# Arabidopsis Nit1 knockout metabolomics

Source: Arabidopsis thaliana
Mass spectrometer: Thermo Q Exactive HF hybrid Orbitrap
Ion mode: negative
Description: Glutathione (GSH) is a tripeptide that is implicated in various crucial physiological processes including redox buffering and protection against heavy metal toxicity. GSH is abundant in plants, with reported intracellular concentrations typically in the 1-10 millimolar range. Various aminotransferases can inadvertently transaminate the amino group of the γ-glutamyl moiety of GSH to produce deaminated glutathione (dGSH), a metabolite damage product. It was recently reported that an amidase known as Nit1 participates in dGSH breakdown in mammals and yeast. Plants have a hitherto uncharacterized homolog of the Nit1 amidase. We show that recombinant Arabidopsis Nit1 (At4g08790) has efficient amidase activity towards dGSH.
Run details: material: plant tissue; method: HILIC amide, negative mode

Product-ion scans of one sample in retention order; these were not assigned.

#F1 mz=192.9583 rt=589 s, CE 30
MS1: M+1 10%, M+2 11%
61.987 [100]
148.968 [12]
164.963 [83]
192.958 [17]

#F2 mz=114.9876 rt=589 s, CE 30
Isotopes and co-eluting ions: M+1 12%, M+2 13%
70.998 [5]
86.993 [17]
102.988 [100]

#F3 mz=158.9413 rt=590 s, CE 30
70.998 [4]
86.993 [12]
102.988 [31]
114.988 [13]
130.983 [100]

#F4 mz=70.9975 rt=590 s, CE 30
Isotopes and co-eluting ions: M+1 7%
58.612 [92]
68.566 [100]

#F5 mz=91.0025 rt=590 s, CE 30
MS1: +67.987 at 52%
71.809 [100]
78.922 [87]
80.878 [91]
82.398 [97]

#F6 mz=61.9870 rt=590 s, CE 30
61.987 [100]

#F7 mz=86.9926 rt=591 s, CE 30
68.116 [16]
72.306 [17]
74.139 [19]
74.992 [100]

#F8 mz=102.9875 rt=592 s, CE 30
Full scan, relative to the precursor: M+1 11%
74.993 [100]
75.268 [11]
81.323 [13]

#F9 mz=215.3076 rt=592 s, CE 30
129.865 [56]
205.963 [100]

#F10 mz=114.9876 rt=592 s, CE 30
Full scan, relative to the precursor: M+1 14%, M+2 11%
58.998 [2]
70.998 [6]
86.993 [20]
102.988 [100]

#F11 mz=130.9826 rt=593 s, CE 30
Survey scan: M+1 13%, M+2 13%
54.565 [8]
56.370 [7]
58.978 [8]
62.283 [8]
102.988 [100]
110.857 [8]

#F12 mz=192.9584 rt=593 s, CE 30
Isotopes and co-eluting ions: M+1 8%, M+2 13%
61.987 [100]
148.968 [6]
164.963 [99]
192.959 [17]

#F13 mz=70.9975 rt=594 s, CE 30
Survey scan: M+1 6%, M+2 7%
50.615 [100]
54.153 [92]

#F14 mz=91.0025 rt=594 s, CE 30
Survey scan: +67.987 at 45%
51.942 [100]
85.920 [98]
87.451 [93]

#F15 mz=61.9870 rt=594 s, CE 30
61.987 [100]

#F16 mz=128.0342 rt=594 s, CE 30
51.815 [2]
66.542 [2]
70.233 [2]
123.099 [2]
128.034 [100]

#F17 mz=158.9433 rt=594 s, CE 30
70.998 [4]
86.993 [11]
102.988 [30]
114.988 [15]
130.983 [100]

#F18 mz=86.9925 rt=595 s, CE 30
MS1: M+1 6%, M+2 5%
51.446 [66]
70.873 [57]
74.992 [100]
79.131 [64]

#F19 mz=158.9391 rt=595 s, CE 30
70.998 [4]
86.993 [11]
102.988 [30]
114.988 [14]
130.983 [100]

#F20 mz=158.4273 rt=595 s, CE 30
86.993 [8]
102.988 [39]
114.988 [6]
130.982 [100]

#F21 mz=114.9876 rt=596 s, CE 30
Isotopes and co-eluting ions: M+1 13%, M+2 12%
70.998 [7]
86.993 [19]
102.988 [100]

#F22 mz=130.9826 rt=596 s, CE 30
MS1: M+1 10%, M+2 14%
56.426 [15]
59.029 [17]
102.687 [22]
102.988 [100]
105.510 [21]

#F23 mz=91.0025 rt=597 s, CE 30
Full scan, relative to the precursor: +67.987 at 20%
51.435 [100]
69.189 [94]

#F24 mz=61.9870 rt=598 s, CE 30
61.987 [100]

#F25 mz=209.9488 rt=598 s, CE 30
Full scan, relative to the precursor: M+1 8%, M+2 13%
61.987 [100]
209.949 [81]

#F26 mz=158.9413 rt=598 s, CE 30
70.998 [4]
86.993 [10]
102.988 [29]
114.988 [14]
130.983 [100]

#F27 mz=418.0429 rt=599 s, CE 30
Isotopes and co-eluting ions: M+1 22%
61.987 [100]
71.013 [4]
158.977 [2]
188.973 [8]
221.983 [2]
263.035 [4]
281.048 [5]
311.058 [70]
374.053 [2]
418.044 [24]

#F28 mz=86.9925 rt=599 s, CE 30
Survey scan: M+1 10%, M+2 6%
87.008 [100]

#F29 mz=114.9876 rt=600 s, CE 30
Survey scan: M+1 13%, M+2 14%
70.998 [4]
86.993 [11]
102.988 [100]

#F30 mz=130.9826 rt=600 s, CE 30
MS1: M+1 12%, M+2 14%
63.830 [44]
69.529 [46]
102.988 [100]
118.965 [52]
128.423 [48]

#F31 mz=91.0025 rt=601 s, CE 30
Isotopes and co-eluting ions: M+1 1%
64.294 [93]
70.002 [93]
74.075 [100]

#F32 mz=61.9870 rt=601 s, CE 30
61.987 [100]

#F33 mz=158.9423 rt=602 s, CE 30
70.998 [3]
86.993 [9]
102.988 [32]
114.988 [12]
130.983 [100]

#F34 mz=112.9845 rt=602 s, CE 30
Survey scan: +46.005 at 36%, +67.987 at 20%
52.021 [51]
52.372 [47]
78.252 [45]
79.595 [49]
79.956 [100]

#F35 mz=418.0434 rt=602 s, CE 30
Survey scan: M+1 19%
61.987 [100]
103.919 [3]
130.982 [3]
158.978 [11]
188.973 [11]
213.782 [27]
263.036 [4]
311.058 [77]
355.046 [4]
418.044 [24]

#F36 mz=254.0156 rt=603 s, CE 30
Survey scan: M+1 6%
61.987 [100]
100.670 [2]
216.501 [10]

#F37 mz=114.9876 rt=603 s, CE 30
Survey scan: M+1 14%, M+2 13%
70.998 [3]
86.993 [7]
102.988 [100]

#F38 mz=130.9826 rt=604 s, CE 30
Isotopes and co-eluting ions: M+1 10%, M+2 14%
102.246 [64]
118.966 [100]

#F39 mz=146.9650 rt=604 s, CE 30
61.987 [100]

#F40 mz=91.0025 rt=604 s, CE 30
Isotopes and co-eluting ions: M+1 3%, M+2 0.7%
50.640 [98]
76.730 [100]
